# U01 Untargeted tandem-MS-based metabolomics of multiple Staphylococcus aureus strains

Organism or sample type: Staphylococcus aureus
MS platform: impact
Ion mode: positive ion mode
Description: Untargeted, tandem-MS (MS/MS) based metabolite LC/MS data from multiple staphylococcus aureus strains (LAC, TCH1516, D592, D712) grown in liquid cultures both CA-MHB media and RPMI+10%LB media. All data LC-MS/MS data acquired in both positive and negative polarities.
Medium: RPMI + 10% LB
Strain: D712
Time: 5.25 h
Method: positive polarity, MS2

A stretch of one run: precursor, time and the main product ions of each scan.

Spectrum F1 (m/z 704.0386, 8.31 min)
<pre>
- 137.0179|5.6
- 221.1487|5.8
- 226.9155|6.6
- 271.0329|5.5
- 300.0692|6.2
- 367.1114|5.6
- 380.8817|7.2
- 433.0674|6.8
- 446.9327|7.4
- 529.0660|6.3
- 602.0096|11.5
- 643.9125|5.5
- 644.0131|100.0
- 644.1154|7.0
- 644.1755|6.7
- 644.9969|25.6
- 645.9911|6.2
- 686.9411|5.9
</pre>

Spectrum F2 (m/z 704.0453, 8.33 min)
<pre>
- 130.0622|6.3
- 134.9809|5.4
- 205.0670|4.9
- 327.8505|5.3
- 462.9857|5.4
- 465.1291|5.2
- 510.9307|7.2
- 535.0099|5.3
- 601.9891|6.1
- 602.0416|6.9
- 644.0201|100.0
- 644.9702|9.4
- 645.0255|11.9
</pre>

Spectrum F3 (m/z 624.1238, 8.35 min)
<pre>
- 475.9965|4.0
- 477.9845|5.2
- 540.0076|12.5
- 558.0157|4.3
- 622.0356|100.0
</pre>

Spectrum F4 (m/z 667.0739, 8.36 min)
<pre>
- 393.9297|4.6
- 539.9778|9.1
- 558.0150|6.6
- 621.8308|11.2
- 621.8687|12.6
- 622.0150|100.0
- 622.1140|32.3
- 622.9714|8.7
- 623.0193|24.1
- 623.1313|4.8
</pre>

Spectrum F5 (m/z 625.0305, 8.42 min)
<pre>
- 477.9886|4.8
- 539.9979|11.3
- 622.0212|100.0
- 623.0261|28.5
</pre>

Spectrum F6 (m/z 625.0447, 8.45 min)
<pre>
- 477.9905|6.1
- 540.0070|13.1
- 558.0172|4.8
- 622.0269|100.0
- 623.0317|32.0
</pre>

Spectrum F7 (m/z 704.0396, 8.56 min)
<pre>
- 134.9985|6.2
- 318.9247|7.6
- 329.9798|5.3
- 356.9894|4.6
- 431.8094|4.6
- 440.2674|4.7
- 498.9673|4.6
- 500.9070|6.1
- 516.4615|4.7
- 617.9674|5.1
- 644.0065|100.0
- 645.0096|14.8
</pre>

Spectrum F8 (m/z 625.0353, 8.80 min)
<pre>
- 477.9875|4.1
- 540.0048|13.3
- 558.0165|4.6
- 622.0303|100.0
- 623.0325|30.5
</pre>

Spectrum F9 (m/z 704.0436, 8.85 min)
<pre>
- 85.0805|9.4
- 250.9672|7.5
- 276.9438|4.8
- 393.9775|7.6
- 444.9262|5.1
- 452.8798|5.8
- 498.9539|6.3
- 501.9057|5.2
- 502.8851|4.8
- 511.9309|5.2
- 601.9758|6.0
- 602.0372|15.6
- 644.0151|100.0
- 645.0361|21.6
</pre>

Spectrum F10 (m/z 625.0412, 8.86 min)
<pre>
- 477.9896|5.8
- 540.0063|13.5
- 558.0195|4.1
- 622.0292|100.0
- 623.0323|30.6
</pre>

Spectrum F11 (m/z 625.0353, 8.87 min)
<pre>
- 477.9909|5.7
- 540.0062|15.3
- 558.0150|4.3
- 622.0291|100.0
- 623.0323|28.9
</pre>

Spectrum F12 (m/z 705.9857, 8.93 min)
<pre>
- 135.0000|5.1
- 419.9412|4.7
- 602.0284|4.8
- 603.0377|5.4
- 622.0239|12.3
- 643.9337|4.6
- 644.0114|100.0
- 645.0153|9.0
- 705.9765|13.4
</pre>

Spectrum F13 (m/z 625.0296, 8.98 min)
<pre>
- 477.9919|4.5
- 540.0062|12.7
- 622.0298|100.0
- 623.0327|30.2
</pre>
